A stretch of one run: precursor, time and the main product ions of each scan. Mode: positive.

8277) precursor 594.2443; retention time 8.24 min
84.0469:100 170.0829:100 204.0820:100 219.0790:100 237.1413:100 255.1261:100 323.1923:100 350.1524:100 354.2136:100 403.1171:86 409.9312:86 421.2093:86 421.6795:86 423.1901:86 427.1366:100 431.2560:86 449.2977:100 467.2442:100 473.9997:100 542.2107:100 550.2177:100 576.1345:100

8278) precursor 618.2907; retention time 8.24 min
70.0689:10 82.0670:10 83.0604:10 125.0765:10 147.0651:10 151.0903:19 155.0840:10 173.0962:100 174.0905:10 183.0756:10 191.0960:10 204.0800:10 211.1136:10 212.1153:10 229.1212:69 255.1351:10 309.1133:10 419.2072:59 420.2235:10 445.2054:10 568.2754:19 594.3111:19

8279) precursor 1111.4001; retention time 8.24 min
99.0462:50 170.0847:100 173.0241:50 173.1498:50 204.0820:100 419.2015:50 428.0897:50 589.1971:100 590.1868:50 618.3170:50 673.3184:50 674.3106:50 677.3318:50 694.3226:50 752.2090:50 762.4183:43 771.2128:43 914.2473:50 931.1980:50 1051.2257:100 1076.2821:50 1094.3463:50

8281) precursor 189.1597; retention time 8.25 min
60.0845:7 84.0843:100

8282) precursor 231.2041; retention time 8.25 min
60.0845:11 69.0726:6 84.0843:100 86.0621:10 100.0768:10 144.1402:5 168.1367:5 186.1496:7

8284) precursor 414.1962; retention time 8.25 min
56.0523:16 70.0677:31 84.0843:31 96.0759:16 97.0259:16 102.0588:16 114.0949:16 115.0968:16 127.0583:31 131.0813:16 136.0622:16 155.1190:16 156.1428:16 170.1580:16 177.0753:16 180.1327:16 198.1494:31 225.1650:31 260.0904:31 396.2734:31 399.2105:31 414.1987:100

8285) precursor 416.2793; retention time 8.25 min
46.0671:10 59.0628:7 70.0677:7 71.0877:10 85.1001:7 100.0810:7 111.0504:7 128.0709:10 129.0572:22 140.0779:7 145.1051:7 160.9930:7 182.1565:10 210.1490:100 227.1770:44 228.1629:10 244.1980:39 336.2229:17 337.2054:57 353.2595:10 354.2401:60 371.2584:26

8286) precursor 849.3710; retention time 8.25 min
143.0725:50 204.0860:50 210.1469:50 227.1897:50 244.1980:50 336.2255:100 354.2401:100 366.1451:50 371.2611:50 416.0999:50 421.1689:50 489.1562:50 509.2115:43 513.1257:43 518.2252:43 562.7648:100 568.7612:50 643.2329:50 677.3209:50 678.3343:50 789.2214:50 832.2673:50

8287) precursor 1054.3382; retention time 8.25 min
129.0572:5 168.0638:5 170.0847:9 188.0969:5 204.0961:9 232.1217:5 445.1846:5 530.1711:5 673.3257:5 696.3236:5 705.2554:5 765.3468:9 787.2842:5 841.3486:5 848.6934:5 849.0291:9 849.3567:14 849.8195:9 891.8663:5 987.8807:5 1051.0026:5 1054.3354:100

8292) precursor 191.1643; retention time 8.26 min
46.0680:100 47.0691:6 84.0816:32 85.0845:21 86.0881:8 100.0766:20 101.0815:10 111.0458:8 112.0476:10

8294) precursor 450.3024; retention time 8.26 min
60.0518:29 100.1090:33 104.0688:33 127.0818:33 210.1507:33 227.1279:33 243.1381:33 249.1502:67 260.1602:33 277.1216:33 291.1170:33 303.0355:33 321.0631:67 336.2430:33 351.2361:33 370.1729:33 383.2121:33 397.2133:33 406.2686:33 422.3111:100 432.1664:33 433.1046:33

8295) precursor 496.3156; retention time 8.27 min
89.0600:67 109.0674:67 113.0465:33 115.0786:33 184.0692:33 202.0532:33 204.0817:33 219.0433:33 253.1499:33 281.1433:67 282.1362:100 283.1757:67 284.0300:33 285.0422:33 303.1334:29 307.1222:29 336.2198:33 340.2178:33 352.2165:33 422.3140:33 450.2149:33 478.2058:33

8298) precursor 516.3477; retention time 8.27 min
70.0782:100 100.0752:86 114.0963:86 116.0847:86 127.0343:86 128.9596:86 130.1015:100 175.1319:100 175.9623:86 210.1466:86 223.1701:86 224.1369:86 226.1421:100 227.1745:86 228.1244:86 239.1469:100 337.2049:100 354.2475:100 453.3182:100 471.3410:100 498.2447:100 499.3211:100

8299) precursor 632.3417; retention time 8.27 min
46.0699:86 83.0526:100 125.0732:100 128.0675:100 170.0771:100 188.0889:100 226.1526:100 227.0940:86 260.1557:86 270.1249:86 440.0280:86 444.2357:86 445.1870:100 446.1956:86 447.1876:86 454.2282:100 460.2349:86 471.2708:100 516.2684:100 538.7110:100 551.3447:100 614.3251:100

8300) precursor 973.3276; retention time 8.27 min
169.0981:20 204.0958:40 325.1172:100 632.3334:40 632.6444:20 649.2084:20 699.9427:17 700.2440:17 715.2687:17 719.8688:17 724.4684:17 725.9973:17 732.2772:17 742.3585:17 748.3895:17 753.2682:17 755.0665:17 766.7031:17 770.8214:17 837.3738:20 850.9739:20 913.2010:20

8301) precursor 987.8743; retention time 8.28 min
186.0803:9 204.0877:37 232.1042:9 325.1071:9 379.1598:9 394.1747:19 485.1203:9 595.2390:9 632.3475:9 632.6055:9 809.2385:9 825.3521:9 852.3272:9 879.3402:19 879.8028:9 884.5443:9 900.7672:9 973.0376:19 973.1384:9 973.4716:19 978.8544:28 987.8660:100

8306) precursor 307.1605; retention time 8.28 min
59.0477:33 60.0584:33 70.0701:67 73.0693:33 84.0456:67 98.9776:67 100.0824:67 112.0775:33 114.0949:67 115.0787:33 116.0743:67 119.0913:67 128.0454:33 132.0645:33 149.0263:33 158.0909:67 164.9197:33 175.1266:100 210.1286:33 226.1022:67 227.1515:33 244.1342:33

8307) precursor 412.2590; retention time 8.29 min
55.0573:100 59.0574:50 70.0736:50 87.0466:100 99.0825:50 100.1147:50 116.0712:100 117.0863:50 129.1034:50 153.0554:50 182.1431:50 198.1454:50 210.1510:100 220.0242:50 223.1158:50 227.0668:100 238.1052:50 244.2001:100 268.1196:100 310.1072:50 326.2715:100 332.1767:50

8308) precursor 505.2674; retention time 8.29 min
70.0666:50 84.0881:100 85.0833:50 86.0934:50 87.0466:50 129.1034:100 131.0845:50 171.1162:100 175.1228:50 197.1043:50 199.1079:50 213.0947:50 258.1043:50 274.1589:50 276.1239:50 279.0881:50 281.0400:50 310.1790:50 330.1539:50 331.1914:100 361.2194:50 373.2348:50

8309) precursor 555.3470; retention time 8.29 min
84.0830:1 129.1050:1 297.1206:1 351.2391:1 422.3087:1 424.3008:1 450.2930:1 468.3139:1 511.3445:1 537.2416:1 553.6344:1 555.3419:100

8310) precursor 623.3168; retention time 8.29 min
70.0677:6 129.1098:6 175.1117:6 304.1647:6 310.1493:6 330.1590:6 341.2117:6 351.2418:6 365.2126:6 372.6839:6 378.1103:6 391.1511:6 431.2530:6 447.2327:6 448.2586:6 449.1635:6 459.0755:6 461.0378:6 476.2479:6 543.2057:12 554.1867:6 555.3452:100

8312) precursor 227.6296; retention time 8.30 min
55.0594:21 83.0898:6 100.1161:100 101.1197:19

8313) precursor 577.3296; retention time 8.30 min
55.0563:33 67.0531:29 83.0898:67 90.0548:29 100.1175:100 101.1212:29 112.0894:29 126.0575:33 133.0693:33 169.0471:29 200.1006:29 201.1077:29 210.0858:29 213.2034:29 215.1015:29 218.9916:29 219.1580:29 240.0913:29 255.1440:29 269.1538:29 281.1437:29 525.1901:33

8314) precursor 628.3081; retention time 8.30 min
72.0519:43 129.1050:100 133.0807:50 176.1117:43 177.1183:43 193.0982:43 225.1586:43 227.0414:43 231.0972:43 239.1581:43 243.1099:43 259.1665:43 279.1421:43 447.1376:50 457.1566:43 466.5274:43 469.2023:50 472.1412:43 560.9259:50 577.2817:50 583.2734:50 610.3720:100

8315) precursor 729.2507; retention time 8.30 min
86.0973:86 101.1084:86 105.1108:86 138.0512:86 141.0675:86 143.1229:86 153.0814:86 170.0975:86 186.0805:86 187.0710:86 204.0900:100 316.1422:86 366.1370:86 366.2472:86 377.1572:86 380.1597:86 453.2440:86 628.3087:100 628.6293:100 684.4710:100 685.3610:100 712.4612:100

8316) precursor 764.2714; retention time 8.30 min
138.0462:33 174.0830:33 175.0726:33 187.1133:33 222.0613:33 298.1292:33 349.1537:33 466.1360:33 520.7040:33 628.6433:33 638.8174:33 640.7332:33 641.9824:33 644.0527:33 647.3057:67 673.2781:33 682.0063:33 684.2909:33 701.3236:33 723.6865:33 729.1860:33 729.3909:100

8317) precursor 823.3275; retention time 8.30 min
114.0889:100 163.0553:100 169.0983:86 175.1210:86 204.0920:100 217.1198:100 222.0927:100 312.1869:100 380.1624:100 431.2413:100 432.2516:100 475.2088:100 493.2391:100 628.6257:100 669.9786:86 677.9462:100 690.3254:100 749.2557:100 764.2856:100 764.7558:100 801.2681:100 806.3518:100

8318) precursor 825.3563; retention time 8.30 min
99.0406:33 126.0575:33 170.0828:33 204.0820:67 222.0906:33 232.1152:100 391.1706:100 407.1476:33 431.2355:33 475.2456:33 526.2405:33 594.2390:100 628.2770:33 712.3486:33 712.8438:33 743.0449:33 760.0685:33 764.0137:33 807.4536:33 822.7673:33 823.0817:67 823.2148:33

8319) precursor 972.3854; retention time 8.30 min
187.0595:50 204.0820:50 415.2460:50 475.2456:50 594.2219:100 611.7963:50 720.2769:50 733.2481:50 746.7229:50 763.9943:50 764.1069:50 765.2222:50 819.0269:50 823.1261:50 825.0221:50 825.1230:50 825.3854:100 825.6276:50 833.9300:50 839.3319:50 851.3808:50 940.3669:50

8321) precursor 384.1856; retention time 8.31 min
57.0382:1 60.0856:4 69.0375:1 81.0377:3 85.0340:2 97.0314:3 99.0461:1 103.0435:1 109.0323:3 127.0407:3 145.0593:1 163.0642:1 384.1868:100

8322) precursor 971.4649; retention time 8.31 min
384.1841:100

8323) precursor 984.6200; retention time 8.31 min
175.1227:50 232.1172:50 366.1314:50 796.3348:43 798.7755:43 804.8158:43 815.5715:43 816.3061:43 822.2873:43 822.5371:43 829.6780:43 830.7673:43 831.0184:43 836.7157:50 837.7811:43 847.0641:43 902.8610:50 970.4012:50 971.2725:50 971.4652:100 971.7894:50 975.4419:50

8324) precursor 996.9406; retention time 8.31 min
184.0579:50 727.8391:50 903.6803:43 912.1318:43 913.2696:43 919.3994:43 925.5497:43 931.1501:43 941.2371:43 941.4484:43 944.8535:43 948.7537:43 971.3601:50 971.6799:50 972.0215:50 978.7847:50 981.4948:50 984.3673:50 984.4819:100 984.6804:100 984.7862:50 985.1170:50

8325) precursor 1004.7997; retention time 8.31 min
371.2013:100 587.2267:100 787.2323:100 917.4063:100 921.8425:86 922.4058:86 923.0674:86 925.0154:86 928.2792:86 933.4070:86 933.5229:86 933.9523:86 956.9391:100 958.1740:100 976.1926:100 979.2244:100 990.9211:100 996.8753:100 997.1859:100 997.4122:100 997.5453:100 999.4326:100

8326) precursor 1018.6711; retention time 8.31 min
787.2914:100 898.9214:100 964.8889:86 965.3298:86 967.7939:86 971.0886:86 971.5002:86 972.1311:100 972.6087:86 972.7797:86 973.8055:86 974.2485:86 974.3538:86 977.2773:86 977.4838:86 980.3636:100 980.6057:100 983.4769:100 987.9550:100 1004.6638:100 1005.1939:100 1015.1046:100

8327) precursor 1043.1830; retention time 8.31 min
921.8127:50 975.0294:50 975.3409:43 976.3375:43 976.9127:43 977.8705:43 978.0287:43 979.9193:43 980.2668:43 981.0282:43 981.4243:43 981.9527:43 982.1553:50 982.2698:50 983.3051:43 983.7017:50 989.8376:50 997.0084:50 1012.4424:50 1018.1470:50 1018.4698:100 1029.0090:50

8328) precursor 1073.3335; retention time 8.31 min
187.0920:50 204.0859:100 537.2349:50 893.2635:100 968.3361:50 970.6288:50 983.1641:50 987.3853:50 999.7969:50 1001.1748:43 1009.0024:50 1013.2877:50 1014.5898:50 1017.9318:50 1026.1755:50 1034.9001:50 1042.2094:50 1042.9081:50 1043.1759:50 1043.3711:100 1043.4845:50 1058.9664:50

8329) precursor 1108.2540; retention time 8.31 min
175.1265:50 625.2651:50 893.2594:100 985.9728:50 999.3615:50 1009.2925:43 1010.0070:43 1010.2258:43 1011.4902:43 1012.0356:43 1013.9319:43 1014.4197:43 1018.6582:50 1019.4208:43 1052.3734:50 1060.5996:50 1060.7827:100 1073.2085:50 1073.3834:50 1075.5253:50 1076.2029:50 1089.1125:50

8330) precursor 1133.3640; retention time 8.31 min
611.8063:100 953.1478:50 1035.1398:43 1035.5331:43 1035.7638:43 1036.7906:43 1036.9762:43 1043.2848:43 1050.3959:43 1051.2568:43 1052.4463:43 1053.7596:43 1054.2524:43 1054.6038:43 1057.9332:43 1060.0688:43 1062.7424:43 1064.0806:43 1064.4611:43 1064.7041:43 1066.1857:43 1069.1013:43

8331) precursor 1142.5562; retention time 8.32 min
175.1172:100 394.1611:50 993.6390:50 1005.9292:50 1013.2832:50 1022.2899:50 1023.6022:50 1024.1194:50 1026.1035:43 1029.0946:43 1029.8070:50 1054.0563:43 1102.5704:50 1111.4117:50 1111.5945:50 1124.8555:50 1125.3975:50 1125.5719:50 1125.8831:100 1133.3644:100 1133.5159:50 1133.8990:50

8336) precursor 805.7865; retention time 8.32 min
70.0665:29 126.0575:33 186.8115:29 188.0929:29 204.0838:33 219.0829:29 222.1030:29 230.2093:29 253.1434:29 257.0937:29 275.1346:29 276.1845:29 366.1314:33 538.2288:29 539.2399:29 541.3336:29 545.6416:29 550.1644:29 556.2560:100 574.6576:29 706.7634:33 805.7928:33

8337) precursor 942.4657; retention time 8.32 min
204.0899:25 529.1810:25 695.2370:21 707.0959:21 713.0423:21 719.9333:21 721.3405:21 721.8614:21 746.1812:21 748.7438:21 753.2919:21 756.7130:21 767.3885:21 773.3522:21 773.4929:21 777.1162:21 805.6453:25 805.7609:100 805.9205:25 806.2836:50 847.3504:25 933.2482:25

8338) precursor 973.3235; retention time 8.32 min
204.0778:50 211.0747:50 366.1314:50 794.0167:43 799.6773:43 799.9794:43 804.6046:43 805.7529:50 805.9045:50 806.0482:43 806.3474:50 821.8642:43 835.5983:43 837.3337:43 846.3935:43 848.8769:43 860.8001:43 942.2592:100 942.3972:50 942.5094:50 942.7855:50 943.3034:50

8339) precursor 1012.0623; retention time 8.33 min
175.1358:100 326.1165:100 805.7410:100 805.8806:100 806.1599:100 891.0558:86 892.1216:86 893.3056:86 901.2993:86 902.7469:86 902.8652:86 905.4766:86 906.4747:86 908.2103:86 942.2505:100 942.8804:100 950.7198:100 970.9616:100 973.2487:100 973.4109:100 993.8738:100 995.1456:100

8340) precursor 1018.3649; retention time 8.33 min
204.0859:100 916.5850:100 931.7076:86 935.4130:86 939.0139:86 942.7769:86 942.9323:86 943.0919:86 944.4086:86 950.4729:86 951.7643:86 952.2283:86 968.0693:100 969.8322:100 971.3032:100 978.6616:100 1000.4902:100 1007.0839:100 1011.8210:100 1012.3351:100 1012.4424:100 1012.5900:100

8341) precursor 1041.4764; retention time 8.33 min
188.1044:100 204.0879:100 229.1125:100 232.1215:100 528.1891:100 653.2539:100 674.2225:100 963.5363:86 965.6137:86 966.6707:86 969.2983:86 989.3469:100 999.3970:100 1006.6291:100 1011.2221:100 1015.4001:100 1015.9286:100 1018.2097:100 1018.4160:100 1027.3823:100 1036.7634:100 1039.7792:100

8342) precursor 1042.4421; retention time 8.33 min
175.1265:50 350.1416:50 513.1890:50 942.4835:50 956.6913:50 961.3782:43 963.6933:43 965.0068:43 972.7095:50 973.0514:43 973.2004:43 973.8625:43 974.1827:43 982.3622:50 996.4538:50 997.4655:50 1006.8030:50 1007.3381:100 1019.0619:50 1023.2606:50 1028.6620:50 1039.2627:50

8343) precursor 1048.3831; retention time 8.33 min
186.0766:50 204.0919:50 513.1954:50 678.3081:50 910.6173:50 914.3103:50 926.3365:50 958.4046:50 986.1096:50 987.3544:50 994.5207:50 998.8596:50 1002.4513:50 1004.2184:50 1012.0266:50 1012.2814:50 1012.6526:50 1028.0265:50 1036.0261:50 1038.3025:50 1041.8147:50 1042.9672:100

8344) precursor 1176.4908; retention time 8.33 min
175.1209:50 1015.3062:50 1026.5718:50 1029.2434:50 1029.9469:50 1030.2129:100 1035.2618:43 1035.6100:43 1036.4150:43 1037.0576:43 1038.6738:43 1038.8685:43 1040.0601:43 1041.1436:43 1041.6923:43 1042.4408:43 1042.8491:43 1045.3147:43 1045.4965:43 1045.8918:43 1046.1237:43 1048.7615:50

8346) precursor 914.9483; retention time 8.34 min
95.0579:86 111.0473:86 126.0590:100 138.0610:86 147.1178:86 157.0940:86 187.0862:86 201.0956:86 204.0878:86 256.1010:86 321.8796:86 330.1741:86 370.1190:86 376.1587:86 431.2643:86 446.2018:86 480.1902:86 699.1737:86 712.3444:86 897.9314:100 905.4975:100 914.9604:100

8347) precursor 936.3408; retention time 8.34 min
99.0405:33 157.0465:33 193.0766:100 325.1173:100 363.1233:33 385.1293:100 517.1663:67 577.1867:67 709.2310:100 752.7634:29 765.1478:29 776.8653:29 786.1167:29 804.0225:29 876.1848:33 876.3802:33 901.2443:33 905.4763:33 914.3101:33 914.9689:67 915.2197:33 915.3430:33

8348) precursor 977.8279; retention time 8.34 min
138.0577:50 186.0804:50 385.1210:50 517.1758:50 793.8264:50 812.4000:50 825.8976:43 826.6125:43 833.7427:43 840.2598:43 855.0457:43 855.2922:43 856.0527:43 858.0397:43 858.7314:43 862.3839:43 901.3076:50 915.3812:50 936.0705:50 936.2898:50 936.4618:50 977.8395:100

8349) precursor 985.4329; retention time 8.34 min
619.3231:100 828.8969:50 907.4733:43 908.5446:43 909.2861:43 910.8292:43 911.1048:43 912.2589:43 914.6544:50 914.8201:50 914.9774:50 915.1346:50 915.3132:43 936.1393:50 936.4059:50 936.8919:50 953.3646:50 977.6242:50 977.8307:100 977.9362:100 978.3098:50 985.4432:50

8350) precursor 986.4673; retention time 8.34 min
152.0711:100 211.1032:50 764.3666:50 888.3143:50 902.1093:43 905.8104:43 906.7961:43 908.9301:43 909.3369:43 910.4517:50 912.7853:43 915.1857:50 954.0502:50 954.2108:50 957.4692:50 967.0419:50 968.8694:50 976.4514:50 981.7103:50 982.9127:50 983.2035:50 986.4801:100

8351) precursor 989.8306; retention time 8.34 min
487.1531:100 649.2158:50 785.8134:50 886.0624:50 889.2402:50 914.8414:50 933.0118:50 943.1564:50 946.0328:50 946.6078:50 959.2659:50 970.6592:50 971.1409:50 972.3062:50 974.5904:50 977.2551:50 983.3885:50 984.5082:50 984.6404:50 986.4006:50 986.5684:50 986.9966:50

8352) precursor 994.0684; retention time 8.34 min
204.0778:50 232.1129:50 916.5338:43 919.5142:50 919.9233:43 921.7954:43 922.8708:43 927.2347:43 928.2277:43 928.9813:43 930.0567:43 934.2828:50 949.3769:50 950.2647:100 982.2828:50 982.8862:50 984.7904:50 988.4363:50 989.0549:100 989.4262:50 989.9611:50 990.1778:50

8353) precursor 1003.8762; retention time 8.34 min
120.0655:86 175.1208:100 512.1898:100 851.0481:100 924.9382:100 926.6998:100 942.5825:86 944.4041:86 945.0606:86 947.5159:86 948.2471:86 949.6627:86 949.9702:86 950.2560:86 950.9406:86 951.0620:86 952.8266:86 990.2618:100 991.9783:100 992.1244:100 993.7008:100 993.8691:100

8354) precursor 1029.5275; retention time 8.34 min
126.0527:50 152.0728:100 211.1073:50 475.1533:50 822.3314:50 952.3582:50 954.3931:50 954.9880:50 956.4520:43 957.5432:43 957.7128:43 960.9380:50 961.7745:43 964.9586:43 970.1427:43 981.3933:50 997.5318:50 1001.8950:50 1010.5204:50 1011.8967:50 1023.6964:100 1023.7999:50

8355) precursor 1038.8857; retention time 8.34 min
906.4196:100 947.1008:86 950.4423:86 950.9493:86 951.9506:86 959.0309:86 959.6185:86 960.8116:86 962.0186:86 966.6923:86 968.9919:86 970.2915:86 972.7225:86 975.8674:100 977.0399:86 977.5451:86 979.3869:100 981.6619:100 996.2007:100 998.2155:100 1029.4100:100 1029.7167:100

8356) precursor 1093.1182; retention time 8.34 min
954.9316:100 985.5535:100 993.1427:100 993.9356:86 996.3959:86 997.2833:86 998.2465:86 1002.0996:86 1006.5530:86 1006.7180:100 1008.3149:86 1010.3149:86 1011.7895:86 1015.1940:86 1015.9463:86 1016.3271:86 1018.2858:86 1022.8648:86 1038.8365:100 1039.4980:100 1050.8192:100 1078.3381:100

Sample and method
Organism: Haliotis discus hannai
MS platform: ABI Sciex 5600 TripleTOF
Sample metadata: method: positive ion mode, HILIC; treatment: 31 °C acute heat for 3 hours; material: hepatopancreas; acclimation: 30 °C for 62 days; chromatography: HILIC; Acquity UPLC BEH Amide (100 x 2.1mm, 1.7µm); heat exposure: group H exposure to 31°C for 3hours
Project: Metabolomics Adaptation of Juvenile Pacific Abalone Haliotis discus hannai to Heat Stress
